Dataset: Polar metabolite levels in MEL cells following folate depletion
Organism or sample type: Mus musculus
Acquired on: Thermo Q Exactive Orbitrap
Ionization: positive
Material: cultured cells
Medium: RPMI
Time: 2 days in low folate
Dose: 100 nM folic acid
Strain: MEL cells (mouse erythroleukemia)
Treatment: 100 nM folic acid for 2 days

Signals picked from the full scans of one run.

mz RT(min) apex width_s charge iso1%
295.165 2.93 6.6e4 9 - -
257.100 2.93 6.0e4 12 - -
314.180 2.95 1.3e5 19 - -
251.981 2.95 7.2e4 10 - -
174.055 2.98 1.6e5 20 - -
152.071 2.98 1.2e5 29 - -
154.097 3.00 1.2e5 15 - -
191.061 3.03 4.6e5 19 - -
178.123 3.03 3.6e5 88 - -
189.049 3.03 3.6e5 18 - -
244.263 3.03 2.1e5 38 - -
83.060 3.03 2.0e5 25 - -
313.248 3.03 1.2e5 22 - -
192.069 3.03 9.6e4 16 - -
429.279 3.03 6.5e4 10 - -
176.038 3.05 2.9e5 42 - -
663.453 3.05 1.6e5 190 - -
143.040 3.05 8.8e4 19 - -
200.128 3.05 7.2e4 23 - -
215.139 3.05 7.1e4 15 - -
155.107 3.05 6.8e4 34 - -
148.025 3.05 6.8e4 16 - -
199.054 3.05 6.7e4 15 - -
320.163 3.05 1.1e5 19 - -
129.075 3.07 3.5e5 12 - -
124.052 3.07 3.5e5 10 - -
85.076 3.07 2.6e5 7 - -
275.106 3.07 2.5e5 32 - -
311.269 3.07 2.2e5 23 1 21
171.185 3.07 1.3e5 69 - -
286.310 3.07 1.2e5 44 - -
701.558 3.07 9.9e4 7 - -
158.137 3.07 9.7e4 277 - -
758.604 3.07 8.8e4 26 - -
82.956 3.07 8.2e4 15 - -
97.991 3.07 8.1e4 22 - -
79.042 3.07 7.6e4 7 - -
311.185 3.07 7.3e4 4 - -
165.113 3.07 6.9e4 7 - -
140.082 3.07 6.4e4 16 - -
272.138 3.07 6.3e4 9 - -
166.086 3.07 6.3e4 10 - -
261.121 3.07 6.2e4 4 - -
256.227 3.07 6.1e4 16 - -
246.133 3.07 6.0e4 6 - -
167.093 3.10 5.7e5 12 - -
245.099 3.10 1.1e5 12 - -
211.200 3.10 7.4e4 35 - -
252.090 3.10 6.4e4 4 - -
728.556 3.10 6.0e4 9 - -
232.118 3.12 1.6e5 13 - -
450.226 3.12 9.7e4 15 - -
128.071 3.12 7.0e4 23 - -
199.049 3.12 7.0e4 72 - -
257.151 3.12 6.3e4 4 - -
233.186 3.15 3.2e5 23 - -
223.117 3.15 1.9e5 16 - -
246.170 3.15 1.4e5 23 - -
110.071 3.15 9.3e4 10 - -
90.055 3.15 9.3e4 16 - -
748.576 3.15 8.5e4 6 - -
252.109 3.15 7.5e4 15 - -
815.691 3.15 6.2e4 13 - -
319.128 3.17 2.7e5 19 1 17
164.092 3.17 2.1e5 12 - -
188.128 3.17 1.8e5 26 - -
270.154 3.17 1.1e5 31 - -
750.540 3.17 7.8e4 19 - -
250.093 3.17 7.5e4 13 - -
120.065 3.17 7.1e4 12 - -
159.168 3.17 6.7e4 15 - -
340.212 3.17 6.1e4 4 - -
127.087 3.20 1.8e5 16 - -
203.139 3.20 1.6e5 32 - -
357.059 3.20 1.4e5 13 1 12
148.097 3.22 5.1e5 18 - -
97.076 3.22 1.9e5 13 - -
144.065 3.24 2.6e5 21 - -
164.067 3.24 2.1e5 23 - -
227.081 3.24 6.7e4 16 - -
161.092 3.27 5.8e5 21 - -
284.233 3.27 1.7e5 45 1 27
98.096 3.27 6.4e4 12 - -
100.112 3.27 6.3e4 7 - -
298.186 3.27 7.2e4 35 - -
139.018 3.29 1.5e5 21 - -
210.135 3.29 9.1e4 21 - -
179.061 3.29 7.7e4 10 - -
246.133 3.29 6.0e4 10 - -
148.043 3.32 3.6e5 21 - -
141.051 3.32 2.1e5 16 - -
198.055 3.32 1.3e5 12 - -
180.044 3.32 1.1e5 23 - -
159.061 3.32 7.2e4 9 - -
157.028 3.34 1.6e5 12 - -
263.139 3.34 8.8e4 34 - -
119.081 3.34 8.5e4 7 - -
200.088 3.34 7.5e4 7 - -
184.097 3.34 6.2e4 7 - -
182.077 3.37 3.0e5 13 - -
206.048 3.37 1.3e5 23 - -
161.050 3.37 1.2e5 16 - -
281.295 3.37 9.1e4 54 - -
363.223 3.37 6.7e4 16 - -
228.232 3.39 3.8e5 42 - -
169.059 3.42 7.5e4 18 - -
212.149 3.42 7.0e4 25 - -
305.171 3.42 6.1e4 26 - -
147.076 3.44 7.9e5 21 1 7
648.462 3.44 6.0e4 19 - -
261.121 3.44 6.0e4 6 - -
185.092 3.46 5.9e5 21 1 10
416.050 3.46 8.1e4 141 - -
300.091 3.46 7.0e4 9 - -
126.066 3.46 6.7e4 28 - -
125.107 3.46 6.6e4 15 - -
78.956 3.46 6.2e4 69 - -
142.620 3.49 1.7e5 21 - -
210.079 3.49 1.5e5 25 - -
180.102 3.49 6.5e4 12 - -
97.991 3.49 6.4e4 12 - -
242.222 3.51 6.0e4 10 - -
769.555 3.51 6.0e4 12 - -
157.072 3.54 7.1e4 10 - -
159.169 3.54 6.4e4 10 - -
229.235 3.54 6.2e4 23 - -
355.116 3.54 8.7e4 88 - -
100.039 3.56 4.7e5 15 - -
255.137 3.56 1.0e5 22 - -
344.181 3.56 8.9e4 41 - -
745.556 3.56 6.8e4 29 - -
693.561 3.56 6.4e4 9 - -
833.587 3.56 6.1e4 12 - -
112.076 3.56 5.9e4 9 - -
377.145 3.57 7.3e5 22 1 21
137.046 3.59 7.3e5 18 - -
145.097 3.59 2.1e5 15 - -
170.072 3.59 1.6e5 12 - -
344.316 3.59 7.2e4 101 - -
815.690 3.59 6.6e4 6 - -
317.113 3.61 1.1e5 28 - -
394.134 3.61 9.1e4 38 - -
139.050 3.64 5.7e5 22 - -
121.040 3.64 3.9e5 20 - -
399.127 3.64 8.0e4 17 - -
156.138 3.64 7.7e4 86 - -
155.118 3.64 7.4e4 13 - -
752.556 3.64 7.0e4 6 - -
165.113 3.64 6.9e4 32 - -
257.153 3.64 6.9e4 35 - -
345.213 3.64 6.9e4 4 - -
117.066 3.64 6.1e4 15 - -
750.541 3.64 6.0e4 13 - -
273.070 3.64 6.0e4 20 - -
283.103 3.64 4.1e5 18 1 12
229.154 3.66 5.1e5 37 1 11
146.027 3.66 2.5e5 23 - -
144.927 3.66 1.8e5 145 - -
272.078 3.66 1.5e5 22 - -
113.035 3.66 1.5e5 13 - -
171.078 3.66 1.3e5 15 - -
116.071 3.66 1.3e5 32 - -
328.161 3.66 1.2e5 15 - -
124.076 3.66 8.2e4 13 - -
228.123 3.66 7.9e4 6 - -
113.071 3.68 6.2e5 15 - -
273.045 3.68 1.4e5 15 - -
134.060 3.68 1.4e5 15 - -
196.077 3.68 1.3e5 12 - -
70.065 3.68 1.1e5 144 - -
233.149 3.68 9.8e4 42 - -
248.237 3.68 8.6e4 40 - -
173.038 3.68 7.9e4 19 - -
279.134 3.68 7.4e4 22 - -
203.183 3.68 6.7e4 7 - -
254.160 3.71 1.2e5 35 - -
304.259 3.73 1.2e5 46 - -
769.591 3.73 7.5e4 26 - -
140.082 3.73 6.5e4 6 - -
167.082 3.76 1.2e5 31 - -
129.102 3.76 7.0e4 61 - -
251.211 3.76 6.7e4 9 - -
226.128 3.76 6.2e4 19 - -
128.953 3.78 3.3e5 146 - -
209.102 3.78 1.9e5 37 - -
243.206 3.78 1.6e5 38 - -
312.130 3.78 1.4e5 16 - -
160.152 3.78 9.2e4 80 - -
255.243 3.78 9.2e4 18 - -
389.239 3.78 9.2e4 42 - -
785.651 3.78 8.0e4 26 - -
238.180 3.78 7.4e4 15 - -
241.093 3.81 7.1e5 16 - -
150.055 3.81 5.6e5 15 - -
124.039 3.81 2.3e5 22 - -
224.066 3.81 6.1e4 7 - -
200.128 3.81 5.9e4 31 - -
130.059 3.83 1.5e5 19 - -
339.345 3.86 4.2e5 130 - -
238.093 3.86 3.1e5 19 - -
217.064 3.86 2.0e5 29 - -
732.588 3.86 9.0e4 42 - -
86.060 3.86 7.2e4 10 - -
137.071 3.86 7.0e4 19 - -
257.152 3.86 6.9e4 3 - -
250.051 3.86 6.2e4 12 - -
269.161 3.93 8.6e4 31 - -
262.201 4.00 9.8e4 19 - -
357.213 4.00 7.4e4 25 - -
306.119 4.00 6.0e4 18 - -
811.603 4.03 7.9e4 10 - -
716.558 4.03 6.9e4 15 - -
145.097 4.03 6.1e4 15 - -
319.197 4.05 3.0e5 41 1 12
245.222 4.05 1.2e5 162 - -
272.124 4.05 7.3e4 18 - -
203.183 4.05 6.8e4 26 - -
229.097 4.08 4.5e5 25 1 15
274.139 4.08 2.0e5 41 - -
157.170 4.08 2.0e5 75 - -
163.133 4.08 7.4e4 75 - -
114.055 4.10 7.1e4 45 - -
139.018 4.10 6.6e4 38 - -
211.169 4.10 6.5e4 23 - -
251.077 4.15 3.4e5 16 1 14
296.135 4.15 1.4e5 16 - -
242.222 4.15 9.8e4 66 - -
464.206 4.15 6.0e4 47 - -
156.102 4.17 6.6e4 34 - -
203.103 4.20 7.0e5 38 1 11
180.087 4.20 2.0e5 32 - -
358.201 4.20 1.4e5 185 - -
349.208 4.20 1.3e5 42 - -
173.128 4.20 7.9e4 37 - -
188.092 4.20 7.5e4 45 - -
794.602 4.20 6.4e4 18 - -
258.108 4.22 4.5e5 19 1 10
112.050 4.22 2.5e5 23 - -
172.097 4.22 8.3e4 34 - -
227.102 4.25 7.8e4 54 - -
140.057 4.25 6.5e4 15 - -
304.150 4.25 6.2e4 38 - -
74.060 4.25 6.1e4 18 - -
248.160 4.27 7.7e5 39 1 13
180.065 4.27 5.4e5 26 - -
264.144 4.27 4.5e5 35 - -
152.057 4.27 2.7e5 31 - -
288.082 4.27 1.7e5 20 1 19
207.124 4.27 9.5e4 191 - -
128.071 4.27 8.4e4 39 - -
704.578 4.27 7.0e4 6 - -
148.982 4.29 7.0e4 17 - -
316.211 4.29 6.9e4 54 - -
174.076 4.32 2.3e5 19 - -
189.123 4.32 2.1e5 71 - -
246.133 4.32 9.5e4 53 - -
183.168 4.32 9.0e4 101 - -
173.129 4.32 7.8e4 7 - -
228.123 4.32 7.4e4 55 - -
112.076 4.32 7.2e4 57 - -
333.129 4.32 6.5e4 18 - -
159.168 4.32 6.3e4 34 - -
155.081 4.34 3.9e5 20 - -
219.134 4.34 1.5e5 35 - -
367.161 4.34 1.5e5 22 1 9
184.133 4.34 7.4e4 51 - -
175.108 4.39 1.6e5 17 - -
260.160 4.39 1.0e5 31 - -
243.103 4.39 6.1e4 13 - -
191.048 4.42 5.1e5 32 - -
130.050 4.42 2.7e5 22 - -
112.039 4.42 7.6e4 16 - -
242.100 4.44 6.6e5 45 - -
138.034 4.44 2.9e5 29 - -
184.097 4.46 1.2e5 42 - -
90.055 4.46 9.9e4 61 - -
149.013 4.46 9.4e4 92 - -
170.118 4.46 6.3e4 26 - -
220.129 4.49 1.1e5 19 - -
361.208 4.49 1.1e5 55 - -
316.150 4.49 1.1e5 52 - -
223.107 4.49 8.5e4 19 - -
100.112 4.49 8.1e4 39 - -
73.076 4.49 6.1e4 7 - -
176.038 4.51 2.2e5 29 - -
217.082 4.51 1.8e5 17 - -
88.022 4.51 1.2e5 31 - -
258.074 4.51 9.1e4 24 - -
744.553 4.51 5.9e4 12 - -
298.114 4.54 4.8e5 32 - -
196.083 4.54 3.6e5 19 - -
369.149 4.54 2.4e5 44 1 21
178.072 4.54 1.4e5 23 - -
210.133 4.56 5.1e5 22 - -
771.607 4.56 5.9e4 15 - -
202.107 4.59 2.5e5 46 - -
146.118 4.59 2.5e5 23 - -
178.053 4.59 9.6e4 42 - -
221.115 4.59 8.8e4 44 - -
97.991 4.59 8.6e4 58 - -
282.982 4.59 8.1e4 30 - -
299.118 4.59 7.0e4 16 - -
278.171 4.59 6.4e4 32 - -
218.139 4.61 4.8e5 23 - -
265.175 4.61 2.2e5 35 - -
709.515 4.61 1.9e5 225 - -
229.199 4.61 1.9e5 269 - -
227.085 4.61 1.8e5 42 - -
162.998 4.61 1.4e5 26 - -
247.091 4.61 1.4e5 45 - -
326.145 4.61 1.2e5 16 - -
291.172 4.61 1.2e5 37 - -
117.080 4.61 1.0e5 10 - -
324.091 4.61 9.6e4 40 - -
155.107 4.61 8.0e4 79 - -
368.153 4.61 7.4e4 17 - -
806.568 4.61 7.4e4 23 - -
308.185 4.61 6.6e4 6 - -
172.097 4.61 6.6e4 6 - -
258.170 4.61 6.4e4 17 - -
125.107 4.61 6.3e4 32 - -
117.088 4.63 2.8e5 7 - -
240.071 4.63 2.3e5 25 - -
139.067 4.63 2.2e5 16 - -
114.066 4.63 2.1e5 14 - -
246.114 4.63 1.2e5 41 - -
648.462 4.63 8.1e4 70 - -
268.103 4.63 7.8e4 17 - -
118.082 4.66 2.8e5 17 - -
336.195 4.66 2.0e5 17 - -
282.150 4.66 8.9e4 13 - -
355.216 4.66 8.4e4 6 - -
454.419 4.66 7.4e4 14 - -
274.165 4.66 6.1e4 4 - -
269.222 4.66 6.0e4 4 - -
361.173 4.68 2.6e5 19 - -
116.079 4.68 1.4e5 14 - -
220.109 4.68 1.3e5 6 - -
173.129 4.68 6.0e4 9 - -
234.982 4.71 1.4e5 28 - -
234.166 4.71 1.4e5 12 - -
286.139 4.71 1.1e5 39 - -
405.133 4.71 7.1e4 12 - -
614.483 4.71 6.5e4 9 - -
334.113 4.73 6.8e5 25 1 17
289.055 4.73 6.8e5 23 1 12
85.076 4.73 1.2e5 131 - -
311.037 4.73 6.2e4 4 - -
112.076 4.73 6.0e4 6 - -
190.126 4.75 7.7e4 77 - -
156.138 4.75 7.5e4 6 - -
328.173 4.76 1.1e5 18 - -
176.105 4.78 1.6e5 6 - -
165.114 4.78 1.1e5 27 - -
302.232 4.78 8.4e4 6 - -
172.116 4.80 5.4e5 408 - -
246.098 4.80 3.0e5 39 - -
267.008 4.80 2.9e5 32 - -
200.164 4.80 2.1e5 316 - -
193.083 4.80 1.8e5 17 - -
277.199 4.80 1.4e5 54 - -
179.128 4.80 1.2e5 13 - -
240.142 4.80 1.0e5 57 - -
202.035 4.80 8.8e4 59 - -
814.687 4.80 8.6e4 33 - -
174.998 4.80 6.8e4 13 - -
84.508 4.80 6.1e4 7 - -
340.348 4.80 6.1e4 6 - -
227.139 4.83 6.1e5 88 - -
353.120 4.83 3.7e5 261 - -
357.249 4.83 3.7e5 19 1 21
114.111 4.83 2.6e5 163 - -
267.077 4.83 1.3e5 37 - -
267.207 4.83 7.5e4 21 - -
305.171 4.83 7.2e4 4 - -
170.118 4.83 7.1e4 13 - -
201.160 4.83 6.6e4 13 - -
229.154 4.85 4.2e5 22 - -
111.081 4.85 3.3e5 17 - -
176.105 4.85 3.0e5 13 - -
420.201 4.85 2.1e5 10 - -
210.050 4.85 2.0e5 17 - -
116.053 4.85 1.9e5 230 - -
131.049 4.85 1.2e5 13 - -
227.103 4.85 9.5e4 13 - -
356.279 4.85 9.4e4 12 - -
246.134 4.85 9.3e4 6 - -
254.175 4.85 9.1e4 12 - -
176.176 4.85 8.4e4 12 - -
257.152 4.85 7.3e4 9 - -
266.091 4.85 7.0e4 6 - -
149.060 4.88 2.3e5 16 - -
171.103 4.88 2.2e5 19 - -
346.160 4.88 1.9e5 32 1 26
756.552 4.88 1.1e5 19 - -
114.073 4.88 9.9e4 14 - -
91.743 4.88 8.2e4 22 - -
328.150 4.88 6.7e4 4 - -
199.049 4.88 6.6e4 20 - -
128.101 4.90 6.7e5 17 - -
